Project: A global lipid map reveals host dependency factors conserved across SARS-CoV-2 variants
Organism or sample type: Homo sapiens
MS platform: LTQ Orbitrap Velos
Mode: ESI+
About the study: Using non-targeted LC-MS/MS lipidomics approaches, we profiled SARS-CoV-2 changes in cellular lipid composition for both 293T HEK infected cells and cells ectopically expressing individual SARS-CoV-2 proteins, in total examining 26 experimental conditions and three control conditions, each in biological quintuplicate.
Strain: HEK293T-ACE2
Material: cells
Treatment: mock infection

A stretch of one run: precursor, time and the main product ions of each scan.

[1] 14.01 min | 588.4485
399.2405 7
413.2511 70
427.2825 56
441.2727 95
455.3041 69
469.3483 100
529.6129 5
568.8084 3
570.0591 6
571.1813 13

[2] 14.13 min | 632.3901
117.0460 4
129.0732 4
131.0162 59
147.0592 3
184.0726 4
193.1113 10
197.0467 12
207.1301 9
209.1369 17
221.1792 4
223.1474 5
225.0891 14
235.1037 100
251.1234 15
255.2101 5
287.1184 3
301.1818 17
311.1221 18
313.2754 3
327.1529 12
339.1987 14
355.2908 9
405.1974 17
433.3018 7
509.2671 29
574.3748 4
614.4921 18

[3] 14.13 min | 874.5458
255.0724 11
283.1763 15
321.3740 7
424.4355 5
475.3965 4
481.4318 9
494.1172 4
517.3533 10
561.2619 11
592.3473 15
594.2073 19
609.4744 18
689.6272 11
729.5502 16
738.9008 8
751.8282 19
759.5712 48
760.2839 6
770.3742 10
781.3586 16
798.5400 5
800.0240 6
814.5448 21
815.6147 100
816.7426 14
838.5502 7
856.6477 11
857.4742 9

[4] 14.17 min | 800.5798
183.9485 18
251.0990 10
381.4148 7
409.3847 10
462.2955 9
487.0710 11
545.5873 16
560.4655 8
614.2790 16
615.5581 20
620.4532 13
622.4951 8
644.5575 17
659.6721 8
664.3585 25
699.6940 11
706.5486 31
727.0213 18
729.2708 9
740.2670 14
741.2595 39
742.4727 33
764.7050 24
768.7505 23
782.6275 100
783.6506 17
788.3693 12
791.8937 8

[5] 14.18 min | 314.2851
83.1177 3
113.9850 6
117.1552 4
131.0274 5
142.1299 17
155.9810 8
187.0932 5
197.2459 13
206.2036 12
214.1040 8
215.0100 4
219.9977 4
239.0957 6
240.2765 19
244.1795 13
251.2711 3
254.1862 46
255.1069 6
256.0347 12
258.1663 8
273.0546 8
279.1685 9
296.2673 100
297.2222 27

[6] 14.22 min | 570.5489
123.1417 4
135.0929 9
137.0780 6
149.0666 7
153.1447 5
158.1861 5
163.1106 6
172.1951 5
207.2337 5
225.1567 51
254.2095 29
271.2310 4
272.2750 100
328.3166 14
371.2322 20
514.6119 5
553.4702 8
570.5573 21

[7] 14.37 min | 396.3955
140.1839 5
188.0555 4
241.2055 4
242.0674 3
249.0223 3
251.2593 3
253.0782 4
257.0924 5
270.2492 3
276.2238 6
285.1494 3
287.3162 5
298.2646 8
312.2216 5
336.2973 5
339.2559 3
354.3670 9
360.2467 27
364.2992 5
376.2926 100
378.3095 18
379.1450 16

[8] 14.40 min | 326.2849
81.0212 4
88.0133 9
102.1324 13
152.0435 3
154.0858 8
176.9610 4
183.1184 6
184.1710 8
186.1002 20
194.0995 4
200.1554 19
212.1505 18
225.2209 10
242.2359 3
244.2960 9
251.1440 24
263.3015 4
266.3036 6
270.1648 6
281.1815 19
284.3036 19
290.2812 19
291.3165 4
308.3218 100
309.2731 81

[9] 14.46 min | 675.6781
91.0451 4
97.0744 3
117.0470 4
121.0935 4
125.9822 5
147.9685 4
184.0741 100
185.0773 33
186.0796 13
225.9883 5
253.1467 4
282.7809 4
308.8521 4
319.2462 4
341.4085 4
351.8040 4
441.1768 4
539.8113 5
620.7996 4
653.9131 4

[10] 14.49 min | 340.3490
95.1267 4
125.1512 4
156.1727 4
213.2455 4
227.2497 6
241.2043 5
242.1745 3
283.2661 4
284.2993 4
303.3498 5
304.3614 49
305.3410 49
322.3178 88
323.3569 100

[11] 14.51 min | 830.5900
184.1062 8
207.8918 46
283.2739 14
339.3630 7
365.2681 6
528.1036 15
548.2717 21
549.3190 10
570.7550 11
623.6171 21
624.5083 9
641.9274 16
645.4857 100
646.7494 6
658.7850 9
707.7478 6
709.8616 7
732.5806 18
736.5037 6
739.1281 12
742.5403 7
743.5013 47
759.5588 12
784.5969 11
798.4511 13
812.2307 12
813.5330 30
817.9860 12

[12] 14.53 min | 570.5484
121.1362 5
123.1247 5
135.0400 10
149.1794 7
158.1496 4
163.0454 5
207.1586 4
225.1566 50
254.2845 22
272.2445 100
328.3225 16
371.2312 7
496.5397 13

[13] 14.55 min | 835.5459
120.9664 10
168.0273 23
266.0044 100
570.5486 31
592.5291 5

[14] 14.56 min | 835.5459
265.9228 100
546.1937 4
570.4835 56
592.4814 5
690.5555 24
737.5398 16

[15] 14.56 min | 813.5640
184.0734 16
336.9996 10
381.1819 9
409.2614 12
415.4178 9
425.2440 10
453.1777 9
487.3365 9
546.4636 15
570.4788 100
571.0984 15
572.1357 15
599.7490 8
605.0958 14
628.6981 10
633.5370 7
668.5103 8
701.5646 88
715.7701 25
720.4213 11
741.4962 11
743.4127 8
750.5868 17
755.8583 12
770.5582 14
778.4772 16
795.6116 14
796.6271 8

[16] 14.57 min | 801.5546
184.1536 28
185.0602 5
219.1863 100
374.2438 3
448.2335 4
466.1614 6
525.5136 7
527.5159 5
536.8396 3
560.5826 4
572.6071 5
616.6359 5
623.5636 9
631.5627 4
672.3742 10
678.3071 4
722.6296 4
728.0835 10
743.0967 13
745.9145 14
747.6509 20
748.3928 6
755.1794 12
765.7390 4
782.5478 5
783.6454 40
784.7643 7

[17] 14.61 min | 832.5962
184.0642 39
284.9209 18
314.2357 18
357.4395 15
463.3536 22
531.2475 21
569.5272 13
570.5441 31
571.7678 40
578.1169 20
647.5551 100
680.2109 18
688.4371 15
691.6517 17
699.5312 10
729.4476 13
734.7419 12
735.5121 15
745.4161 11
769.3910 13
772.9847 29
773.6865 28
788.2719 18
796.5303 18
797.8577 16
811.9174 22
814.4655 45
815.5093 100

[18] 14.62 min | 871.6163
227.0961 8
255.1584 16
256.2491 8
300.0874 7
302.0220 52
317.1550 11
325.1921 26
389.1666 13
505.5101 7
507.3528 6
509.2350 14
567.2956 6
570.5729 68
571.5245 26
582.2137 25
611.4633 100
627.9219 8
631.2776 6
647.5001 10
710.4246 7
755.5163 6
757.5217 6
777.6802 9
805.5051 7
839.4526 14
842.4557 26
853.4656 30
871.6063 27

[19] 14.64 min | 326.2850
73.0698 7
88.1038 9
111.1271 13
112.0854 9
165.1053 12
171.1940 8
183.1070 27
184.0562 6
191.2318 15
194.1321 14
209.0571 12
233.0836 12
234.2841 20
239.2177 7
249.7466 6
251.0641 7
256.2059 8
258.2829 11
263.2723 17
267.2337 30
267.9721 7
284.3042 15
290.3291 8
294.2650 9
297.3218 11
308.0810 60
309.2094 100
322.1414 7

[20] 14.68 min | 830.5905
184.0393 27
208.0214 23
283.2045 42
311.2290 22
328.9136 11
424.2236 17
548.1964 14
570.4659 17
585.3049 20
621.4468 10
623.5231 16
627.9783 12
645.5939 100
655.9411 11
667.8044 11
689.6119 18
732.5172 11
743.4158 21
766.4194 13
769.9733 10
771.5656 11
772.5511 14
787.2849 44
799.7462 11
811.4489 14
812.4884 24
813.7131 54
820.0373 34

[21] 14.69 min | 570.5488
123.1455 5
135.0853 12
137.1021 6
149.0584 6
151.1067 4
153.1115 3
163.0426 7
225.1416 44
254.2256 18
271.2549 4
272.2371 100
328.3002 14
371.1381 10
496.5535 10
552.4471 4
553.4769 7

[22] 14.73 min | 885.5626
117.0701 83
199.2325 90
246.2103 100
260.9399 88
298.2798 83
324.7514 75
388.0398 74
395.4428 87
413.4431 85
659.8013 79
679.1188 89
728.2971 81

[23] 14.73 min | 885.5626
213.1927 1
483.2091 4
500.3224 2
501.2899 3
503.1475 4
504.2104 2
521.2734 3
526.3513 2
545.3486 2
586.3305 1
600.0432 2
625.4745 7
647.4420 2
700.5333 7
722.3245 3
749.6638 1
770.5813 1
800.4481 4
847.7957 7
849.5490 1
867.4872 2
885.5601 100

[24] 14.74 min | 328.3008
327.2887 21
327.3407 2
327.3830 1
328.0825 2
328.1132 1
328.1764 4
328.2069 11
328.3007 100

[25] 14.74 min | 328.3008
75.0752 9
102.0469 7
113.9602 7
156.1550 33
169.1435 9
178.0120 9
181.0714 10
183.0735 7
183.7874 6
200.1871 9
201.0027 15
234.9445 6
236.2312 29
240.1552 16
244.2656 12
251.1830 8
256.3220 12
266.2007 15
268.1535 13
269.0950 19
282.2931 30
283.2192 19
285.2572 8
286.2269 63
292.2280 15
293.0619 12
310.1559 53
311.2787 100

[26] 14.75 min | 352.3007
115.0267 10
145.0710 5
171.1946 50
190.1693 15
198.2085 15
200.1344 7
212.0332 6
216.2624 7
218.0615 71
220.1812 58
221.0092 16
223.1776 25
228.0526 9
238.2124 5
258.0750 5
264.1668 7
265.2531 19
280.2911 10
291.1513 6
291.7889 19
293.2575 14
294.3166 11
320.1768 28
324.3809 27
325.1501 8
334.2047 89
335.3528 100
337.3418 11

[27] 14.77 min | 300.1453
90.0470 1
99.0534 1
108.8977 1
114.9589 1
116.9757 1
172.0280 1
217.9505 1
221.0755 1
300.1460 100

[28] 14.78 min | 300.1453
95.0812 8
96.9201 5
113.1022 4
159.1514 6
185.2403 7
213.2726 6
231.1409 7
240.2167 13
241.1521 17
243.2859 18
265.3101 11
282.0197 57
283.2190 100

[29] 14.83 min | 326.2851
325.2728 5
326.1082 1
326.1915 5
326.2852 100
326.3435 4
326.3802 3

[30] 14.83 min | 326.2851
88.1230 7
111.1272 4
124.1228 3
138.9541 6
148.1252 4
165.1050 5
182.2253 5
183.1048 15
194.2204 8
221.1266 3
223.2304 7
227.1916 6
232.0080 4
249.2801 6
251.0514 4
257.2587 7
266.0175 11
281.3237 22
284.3268 14
291.2512 9
294.0806 4
296.2101 11
297.3672 4
298.3024 6
299.1193 5
308.3416 89
309.1692 100

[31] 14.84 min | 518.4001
115.9629 15
159.0674 12
278.1996 13
280.2139 11
280.9862 10
287.2430 12
338.1985 13
350.2769 21
351.3667 62
352.2739 49
353.3669 11
394.3096 12
398.2062 15
399.2009 10
400.1927 22
412.2745 20
416.0050 12
419.1865 19
431.2889 14
439.4268 16
458.2874 12
460.8422 78
476.7282 48
483.3331 28
496.9263 10
499.5717 18
500.4288 100
501.4043 37

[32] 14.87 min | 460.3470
132.0079 39
151.9514 11
177.0594 9
185.1612 11
216.2689 19
292.1726 11
294.2054 24
312.2221 9
325.2764 17
345.2567 25
348.2460 22
351.3179 16
362.6935 14
364.4339 12
367.1030 10
375.2141 15
397.2838 13
400.0990 30
401.0414 27
402.1928 18
403.2468 39
404.1834 53
425.4855 10
428.1721 18
442.3907 64
443.3542 100
445.7996 18
452.0332 13

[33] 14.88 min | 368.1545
199.9665 100

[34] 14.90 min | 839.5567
208.0034 34
339.1515 13
455.4424 16
471.1400 45
480.2682 42
533.4933 47
536.3411 32
537.4124 47
555.1149 14
562.1859 32
567.2533 13
584.2275 26
703.7905 39
706.4114 29
719.4064 32
746.1226 21
753.4672 17
764.5461 13
779.5990 17
780.4979 91
792.4926 43
795.4920 52
797.5262 38
803.5533 53
807.5297 12
809.6240 17
821.5781 100
825.4941 15

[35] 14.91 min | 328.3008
327.2891 17
327.3419 2
327.3830 1
328.0849 1
328.1146 1
328.1765 4
328.2077 11
328.3012 100

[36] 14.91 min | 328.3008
113.1044 6
117.0727 20
129.9384 6
132.9242 12
134.0919 13
155.9854 6
160.1744 9
190.0939 9
219.8995 5
233.9120 5
250.1133 6
250.9016 14
253.0776 9
254.1931 21
268.2451 5
269.0444 9
270.0228 18
273.1708 12
283.2787 17
284.3161 9
287.2563 5
290.6898 8
292.0549 13
293.2259 17
298.1790 7
310.3143 24
311.0966 100
311.7240 17

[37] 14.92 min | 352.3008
115.1105 12
118.9929 6
135.0838 4
140.1432 16
150.0186 7
151.1695 10
156.1169 14
171.1073 31
172.0807 31
173.0246 98
218.2279 30
219.1874 25
220.1394 36
258.9206 8
265.3307 5
270.3119 48
280.3055 13
282.2317 20
292.1440 7
292.9508 13
306.1833 21
310.1995 34
319.3018 9
324.3098 15
335.3862 100
336.1545 14
341.1568 10
352.3014 8

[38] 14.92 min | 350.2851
115.0935 1
133.1041 1
135.0834 1
143.0890 2
171.1206 25
218.1575 3
350.2855 100

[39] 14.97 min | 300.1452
92.9110 1
120.9514 1
260.2218 1
300.1456 100

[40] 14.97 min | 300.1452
132.1356 4
140.1038 6
149.0631 3
159.0026 8
183.0675 4
184.0949 3
189.1864 7
192.0163 4
200.2388 7
207.2021 4
243.1657 12
253.8355 8
266.1745 6
282.2409 44
283.1734 100

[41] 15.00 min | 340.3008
339.2886 19
339.3436 3
340.2059 6
340.3009 100
340.3530 4
340.3957 1

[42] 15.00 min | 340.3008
138.0803 3
196.2048 4
205.1457 6
238.2337 4
256.2458 7
266.2391 7
280.3131 8
297.2136 3
303.2780 4
304.3787 36
305.3247 20
308.3521 4
322.2795 100
323.3631 53

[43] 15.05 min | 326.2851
325.2731 5
326.1006 1
326.1928 7
326.2856 100
326.3436 3
326.3767 5

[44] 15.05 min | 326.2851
81.0542 5
88.0705 4
102.0018 5
111.1229 7
133.1060 4
144.1122 13
154.0854 5
164.1340 7
167.2088 4
185.1755 15
209.2159 4
213.1571 9
230.1489 10
243.2539 3
244.2350 6
251.0930 4
256.2110 4
266.0663 6
267.2713 25
271.2934 11
281.2178 30
284.1544 28
294.2534 6
296.3110 17
308.2266 100
309.3240 72

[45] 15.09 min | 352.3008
120.0689 8
143.0785 18
157.1133 14
159.0333 9
161.1479 5
171.1822 36
173.1364 50
184.1750 5
199.9210 7
218.1584 26
219.1791 18
220.2238 40
240.2032 7
241.9874 6
267.0970 5
270.3350 30
271.2416 9
281.1011 13
283.7328 9
292.1166 23
294.0378 27
305.8544 10
307.3497 11
316.2963 14
321.2168 12
322.2653 6
334.2067 100
335.3424 63

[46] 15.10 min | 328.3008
327.2889 16
327.3419 2
327.3810 1
328.0807 2
328.1143 1
328.1751 4
328.2058 12
328.3009 100

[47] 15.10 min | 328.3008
90.0850 12
107.0274 6
131.0605 4
132.0843 3
152.1341 10
156.0739 8
170.0560 8
188.1369 4
199.1765 11
202.1722 12
236.2568 11
249.1850 7
251.1097 31
253.1953 17
254.2846 7
260.2309 4
268.2049 26
269.0837 12
269.8361 4
283.7785 13
286.3481 15
293.2110 5
294.7778 5
310.0527 100
311.2045 45
313.3638 10

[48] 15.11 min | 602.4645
413.3090 4
426.6809 4
427.3708 84
441.3468 55
455.3713 90
469.3964 38
483.4273 100
585.1583 7

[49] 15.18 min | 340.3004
339.2892 16
339.3467 6
340.1101 1
340.2071 6
340.3010 100
340.3534 4
340.3973 1

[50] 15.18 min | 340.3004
83.9457 8
102.0856 5
111.0886 16
121.0205 4
122.1635 8
123.0288 5
124.1342 6
149.1941 6
150.1653 6
155.1617 5
165.1777 4
186.0515 9
206.9926 7
209.8344 5
213.2011 11
227.2095 6
241.1943 5
247.2753 10
252.2414 8
257.2925 9
280.2218 24
284.1820 6
294.0008 4
304.3152 41
321.2569 6
322.2522 100
323.2211 67
324.0470 5

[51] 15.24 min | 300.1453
225.2296 1
294.0412 1
300.1460 100
